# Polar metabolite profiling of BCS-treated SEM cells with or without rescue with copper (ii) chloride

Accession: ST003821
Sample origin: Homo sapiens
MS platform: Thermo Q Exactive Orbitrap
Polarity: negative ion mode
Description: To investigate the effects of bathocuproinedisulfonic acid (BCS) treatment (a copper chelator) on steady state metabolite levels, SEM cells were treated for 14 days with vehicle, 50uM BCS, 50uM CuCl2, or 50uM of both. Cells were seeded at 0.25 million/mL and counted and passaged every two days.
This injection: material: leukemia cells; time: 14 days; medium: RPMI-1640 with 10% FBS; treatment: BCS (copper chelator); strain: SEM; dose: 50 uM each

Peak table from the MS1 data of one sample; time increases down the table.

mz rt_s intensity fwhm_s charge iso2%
245.971 2 2.7e5 12 - -
184.938 13 1.5e5 77 - -
87.045 16 5.5e5 43 - -
139.938 16 1.6e5 44 - -
91.022 24 1.6e6 8 - -
81.046 31 5.7e5 24 - -
394.976 39 1.6e5 7 - -
91.022 41 1.6e6 8 - -
91.022 46 1.7e6 6 - -
87.045 49 5.7e5 20 - -
91.022 65 1.6e6 6 - -
81.046 69 5.6e5 42 - -
137.941 78 5.5e5 14 - -
89.024 78 5.0e5 18 - -
394.976 85 1.7e5 58 - -
91.022 92 1.7e6 24 - -
81.046 97 5.5e5 20 - -
865.510 101 9.9e5 8 1 -
126.905 101 9.7e4 9 - -
534.302 103 3.9e5 7 - -
647.250 103 2.2e5 6 1 -
619.220 103 2.0e5 6 1 -
675.284 103 1.4e5 6 1 -
673.266 103 1.0e5 5 - -
484.306 103 1.2e6 7 1 -
747.522 103 8.9e5 7 - -
465.305 103 2.8e5 6 1 -
819.524 103 1.9e5 6 1 -
907.538 103 1.7e5 6 - -
645.233 103 1.2e5 4 1 -
836.552 104 1.9e6 7 1 -
339.201 104 1.8e6 7 1 -
834.534 104 1.7e6 9 1 -
810.534 104 8.3e5 9 1 -
98.398 104 6.0e5 7 - -
861.558 104 5.9e5 7 - -
187.098 104 3.2e5 4 - -
456.274 104 1.9e5 4 - -
463.264 104 1.3e5 3 - -
474.287 104 1.1e5 4 - -
433.142 104 1.1e5 4 - -
393.770 106 5.7e5 11 - -
786.535 106 8.2e5 9 1 -
760.519 106 7.5e5 7 1 -
812.550 106 6.2e5 7 - -
626.275 106 6.0e5 6 1 -
863.572 106 5.6e5 6 - -
434.309 106 4.2e5 7 - -
98.510 106 2.9e5 6 - -
265.148 107 9.9e5 6 - -
269.249 107 7.2e5 8 - -
312.291 107 1.9e6 7 1 -
722.517 107 1.7e6 10 - -
764.530 107 1.7e6 12 1 -
281.249 107 1.2e6 8 - -
748.534 107 1.2e6 12 - -
735.177 107 1.1e6 6 - -
776.563 107 5.5e5 9 - -
750.550 109 1.5e6 15 1 -
168.966 109 1.3e6 10 - -
334.002 109 9.3e5 7 - -
241.217 109 4.4e5 10 - -
288.016 109 4.3e5 10 - -
282.252 109 4.2e5 8 - -
279.233 109 3.5e5 4 - -
349.030 109 2.9e5 10 - -
350.015 110 1.5e6 6 - -
426.991 110 1.4e6 9 - -
456.966 110 1.2e6 6 1 -
336.020 110 1.2e6 9 - -
337.013 110 9.1e5 9 - -
485.992 110 6.9e5 10 - -
257.990 110 6.3e5 10 - -
423.228 110 1.6e6 7 - -
365.991 110 1.2e6 11 - -
284.260 110 1.1e6 10 - -
383.000 110 1.0e6 9 - -
94.753 110 1.0e6 10 - -
422.758 110 9.5e5 6 - -
815.032 110 9.0e5 9 - -
378.804 110 8.9e5 6 - -
179.017 110 8.7e5 12 - -
878.978 110 8.3e5 9 - -
290.990 110 7.9e5 10 - -
366.982 110 7.7e5 10 - -
289.980 110 6.1e5 7 - -
108.003 110 6.0e5 7 - -
716.528 110 5.5e5 6 - -
94.113 110 5.3e5 9 - -
135.986 110 4.8e5 13 - -
154.985 110 3.7e5 9 - -
423.220 111 9.3e5 12 - -
305.976 111 2.7e5 7 - -
185.969 112 1.4e6 13 - -
868.578 112 1.4e6 15 1 -
151.981 112 1.3e6 9 - -
123.999 112 1.3e6 13 - -
420.034 112 1.3e6 9 - -
447.135 112 1.2e6 10 - -
742.542 112 1.1e6 12 - -
227.202 112 1.1e6 12 - -
105.751 112 1.1e6 12 - -
818.561 112 1.1e6 19 - -
122.991 112 7.3e5 10 - -
844.577 112 6.8e5 12 - -
297.244 112 6.2e5 6 - -
289.023 112 5.8e5 7 - -
182.028 112 5.3e5 7 - -
275.013 112 5.2e5 13 - -
227.997 112 5.0e5 5 - -
230.995 112 4.8e5 7 - -
427.247 112 4.3e5 6 - -
338.106 112 4.2e5 12 - -
110.991 112 4.1e5 10 - -
106.995 112 3.8e5 7 - -
698.010 112 3.5e5 5 - -
294.117 112 2.9e5 7 - -
426.998 113 1.9e6 10 - -
379.047 113 1.7e6 9 - -
455.971 113 1.6e6 8 - -
410.978 113 1.2e6 8 - -
318.998 113 8.0e5 9 - -
353.975 113 4.7e5 12 - -
392.028 113 4.2e5 9 - -
379.027 113 1.7e6 9 - -
842.563 113 1.3e6 9 1 -
305.019 113 1.2e6 9 - -
870.593 113 9.9e5 16 - -
832.989 113 8.8e5 9 - -
239.129 113 7.3e5 8 - -
352.981 113 7.2e5 15 - -
363.978 113 6.7e5 9 - -
210.041 113 5.7e5 16 - -
233.155 113 5.1e5 9 - -
237.125 113 4.7e5 32 - -
310.174 113 4.4e5 5 - -
316.011 113 3.5e5 12 - -
279.160 113 3.4e5 4 - -
846.594 115 1.8e6 25 1 -
848.608 115 1.3e6 25 1 -
212.002 115 1.3e6 12 - -
409.985 115 1.1e6 10 - -
299.202 115 9.5e5 9 - -
744.558 115 9.1e5 37 - -
458.970 115 7.3e5 11 1 -
223.028 115 7.2e5 9 - -
819.564 115 6.9e5 10 - -
866.562 115 6.2e5 10 - -
280.983 115 4.7e5 3 - -
321.001 115 3.6e5 3 - -
892.576 115 3.6e5 6 - -
269.212 115 3.2e5 5 - -
271.228 115 3.1e5 7 - -
528.273 115 2.4e5 8 - -
319.192 115 2.4e5 11 - -
395.166 115 2.4e5 6 - -
552.957 115 2.3e5 5 - -
225.150 115 2.2e5 6 - -
307.192 115 1.9e5 8 - -
503.972 116 5.4e5 10 - -
332.974 116 5.2e5 11 - -
394.026 116 4.4e5 8 - -
792.545 116 1.5e6 15 1 -
199.170 116 1.5e6 13 - -
349.978 116 1.2e6 10 - -
313.181 116 8.3e5 9 - -
339.254 116 6.6e5 8 - -
354.102 116 5.2e5 9 - -
273.478 116 5.1e5 7 - -
378.023 116 4.2e5 7 - -
252.481 116 3.5e5 8 - -
311.223 116 3.5e5 3 - -
894.592 116 3.5e5 9 - -
505.187 116 3.4e5 9 - -
321.208 116 3.0e5 9 - -
307.155 116 2.7e5 16 - -
313.239 116 2.6e5 8 - -
832.576 116 2.6e5 12 - -
422.012 116 1.9e5 7 - -
699.501 116 1.5e5 4 - -
456.973 117 1.8e6 11 1 -
551.958 117 8.3e5 10 - -
251.483 117 6.6e5 9 2 -
269.139 117 6.2e5 8 - -
402.021 117 4.4e5 4 - -
499.100 117 2.7e5 9 - -
299.027 117 2.3e5 6 - -
239.060 118 8.4e5 8 - -
193.008 118 6.5e5 13 - -
794.559 118 5.0e5 16 - -
251.165 118 3.0e5 12 - -
723.521 118 2.7e5 12 - -
248.973 118 2.6e5 16 - -
235.170 118 2.4e5 24 - -
267.160 118 2.1e5 7 - -
345.171 118 1.8e5 13 - -
301.181 118 1.4e5 4 - -
315.255 118 1.2e5 6 - -
258.008 119 7.4e5 7 - -
300.045 119 3.2e5 6 - -
297.171 119 1.0e5 10 - -
185.155 119 8.2e5 12 - -
745.561 119 3.9e5 24 - -
743.546 119 3.7e5 19 - -
249.150 119 3.3e5 13 - -
317.213 119 3.2e5 12 - -
236.484 119 2.9e5 4 - -
253.145 119 2.3e5 11 - -
834.590 119 2.3e5 18 - -
269.249 119 2.3e5 3 - -
255.160 119 2.3e5 6 - -
521.182 119 1.9e5 10 - -
749.540 119 1.8e5 15 - -
220.147 119 1.7e5 4 - -
380.977 119 1.7e5 7 - -
319.228 119 1.7e5 9 - -
752.560 119 1.7e5 12 - -
646.618 119 1.4e5 16 - -
255.124 119 1.3e5 15 - -
477.080 119 1.2e5 10 - -
313.166 119 1.1e5 7 - -
356.081 120 1.0e5 4 - -
337.166 120 9.7e4 10 - -
763.567 120 1.6e6 16 1 -
770.060 120 8.8e5 6 1 -
123.015 120 8.3e5 7 - -
639.902 120 7.1e5 10 - -
226.181 120 7.1e5 10 - -
332.984 120 6.1e5 9 1 -
860.617 120 4.6e5 12 1 -
205.160 120 4.3e5 25 - -
124.023 120 4.1e5 9 - -
347.187 120 3.1e5 19 - -
616.473 120 2.4e5 8 1 -
355.966 120 2.2e5 8 - -
213.150 120 2.2e5 9 - -
353.234 120 2.1e5 9 - -
333.171 120 1.6e5 7 - -
255.060 120 1.5e5 4 - -
129.019 120 1.3e5 6 - -
500.104 120 1.3e5 4 - -
339.182 120 1.3e5 8 - -
379.176 120 1.2e5 13 - -
504.977 120 1.1e5 4 - -
310.972 120 1.0e5 4 - -
139.998 120 9.8e4 6 - -
360.030 122 1.4e5 8 - -
293.140 122 1.3e5 15 - -
323.187 122 1.3e5 12 - -
551.192 122 1.1e5 7 - -
357.135 122 5.9e5 16 - -
376.973 122 5.6e5 9 1 -
498.289 122 5.3e5 9 1 -
262.064 122 4.8e5 6 - -
349.203 122 4.5e5 27 - -
140.018 122 4.3e5 7 - -
288.045 122 3.7e5 15 - -
371.114 122 3.4e5 9 1 -
163.051 122 3.1e5 7 - -
351.218 122 3.1e5 15 - -
155.108 122 2.5e5 21 - -
303.161 122 2.3e5 9 - -
199.134 122 2.1e5 21 - -
500.278 122 1.9e5 7 - -
264.061 122 1.9e5 4 - -
386.934 122 1.8e5 8 - -
299.166 122 1.7e5 8 - -
183.012 122 1.7e5 21 - -
334.211 122 1.6e5 13 - -
317.177 122 1.6e5 10 - -
270.207 122 1.6e5 6 - -
355.250 122 1.5e5 10 - -
301.011 122 1.5e5 9 - -
288.994 122 1.5e5 6 - -
480.310 122 1.5e5 8 - -
850.616 122 1.4e5 21 - -
693.113 122 1.4e5 5 - -
323.150 122 1.3e5 16 - -
183.139 122 1.3e5 7 - -
313.145 122 1.3e5 6 - -
265.145 122 1.1e5 18 - -
354.962 123 1.2e6 9 - -
356.959 123 4.8e5 9 - -
253.181 123 2.3e5 11 - -
263.165 123 1.1e5 9 - -
355.119 123 4.0e5 11 - -
163.113 123 3.3e5 98 - -
221.082 123 2.4e5 12 - -
169.123 123 2.0e5 21 - -
680.154 123 1.6e5 6 - -
316.040 123 1.4e5 10 - -
221.046 123 1.4e5 10 - -
74.007 123 1.3e5 6 - -
239.140 123 1.3e5 76 - -
345.001 123 1.3e5 6 - -
272.050 123 1.2e5 9 - -
287.223 123 1.0e5 6 - -
290.024 123 1.0e5 7 - -
291.045 123 9.8e4 6 - -
315.197 125 1.4e6 11 1 -
584.358 125 4.3e5 9 1 -
555.226 125 2.0e5 9 1 -
394.018 125 1.4e5 5 - -
435.253 125 1.0e5 7 - -
350.206 125 1.0e5 15 - -
149.010 125 8.4e5 9 - -
591.944 125 7.7e5 10 1 16
166.041 125 7.5e5 9 - -
323.035 125 5.6e5 7 1 -
177.092 125 4.2e5 12 - -
482.255 125 4.1e5 17 2 -
201.113 125 3.8e5 19 - -
173.118 125 2.7e5 15 - -
327.218 125 2.4e5 14 - -
153.092 125 2.3e5 19 - -
303.948 125 2.2e5 7 - -
582.343 125 2.0e5 9 1 -
125.097 125 1.7e5 21 - -
182.010 125 1.5e5 18 - -
358.138 125 1.3e5 14 - -
242.052 125 1.3e5 7 - -
282.021 125 1.2e5 7 - -
357.963 125 1.1e5 6 - -
446.898 125 1.1e5 12 - -
279.045 126 1.2e6 7 1 -
318.968 126 2.9e5 9 - -
362.958 126 2.3e5 9 1 -
371.046 126 1.8e5 7 - -
344.027 126 1.2e6 7 1 -
229.959 126 3.9e5 28 - -
329.140 126 3.8e5 9 - -
575.950 126 3.5e5 12 1 -
302.985 126 2.8e5 6 - -
553.207 126 2.5e5 11 1 -
569.205 126 2.3e5 9 1 -
471.069 126 2.1e5 9 1 -
221.155 126 1.9e5 18 - -
343.119 126 1.7e5 13 - -
305.140 126 1.4e5 15 - -
309.062 126 1.4e5 6 - -
127.113 126 1.4e5 7 - -
263.023 126 1.4e5 7 - -
252.067 126 1.3e5 7 - -
247.055 126 1.3e5 7 - -
179.071 126 1.2e5 7 - -
247.145 126 1.1e5 6 - -
249.077 126 1.1e5 9 - -
92.022 126 1.1e5 12 - -
409.237 126 9.9e4 6 - -
311.093 126 9.9e4 6 - -
329.176 127 8.6e5 8 1 -
329.234 127 5.4e5 8 1 -
359.151 127 2.2e5 15 - -
332.035 127 1.2e5 10 - -
556.327 128 3.6e5 9 - -
170.986 128 3.1e5 7 - -
289.145 128 2.6e5 8 - -
214.018 128 2.4e5 7 - -
168.984 128 2.3e5 9 - -
209.046 128 2.2e5 9 - -
318.056 128 1.8e5 6 - -
225.113 128 1.7e5 8 - -
307.112 128 1.4e5 7 - -
776.566 128 1.4e5 13 - -
287.129 128 1.2e5 13 - -
185.987 128 1.2e5 10 - -
557.241 128 1.2e5 10 1 -
131.035 128 1.2e5 10 - -
241.108 128 1.2e5 19 - -
463.064 128 1.2e5 12 - -
513.177 128 1.2e5 10 - -
103.040 128 1.0e5 7 - -
778.579 128 1.0e5 15 - -
273.150 128 1.0e5 9 - -
559.973 128 1.0e5 7 1 -
256.029 128 9.8e4 5 - -
465.019 129 2.3e5 7 - -
254.023 129 2.0e5 6 - -
272.063 129 1.7e5 6 - -
197.996 129 1.3e6 9 - -
224.039 129 4.5e5 7 - -
199.994 129 4.0e5 9 - -
141.092 129 3.7e5 18 - -
154.006 129 3.3e5 7 - -
136.040 129 2.3e5 10 - -
289.932 129 2.2e5 7 - -
497.182 129 1.8e5 7 1 -
390.041 129 1.7e5 6 - -
136.017 129 1.5e5 10 - -
197.082 129 1.3e5 19 - -
165.092 129 1.3e5 10 - -
225.992 129 1.2e5 4 - -
147.030 129 1.1e5 15 - -
291.124 129 1.0e5 15 - -
393.982 130 1.5e6 7 1 -
268.029 130 2.3e5 7 1 -
362.046 130 1.8e5 16 - -
527.007 130 1.8e5 12 1 -
349.992 130 1.8e5 7 - -
335.041 130 9.7e4 8 - -
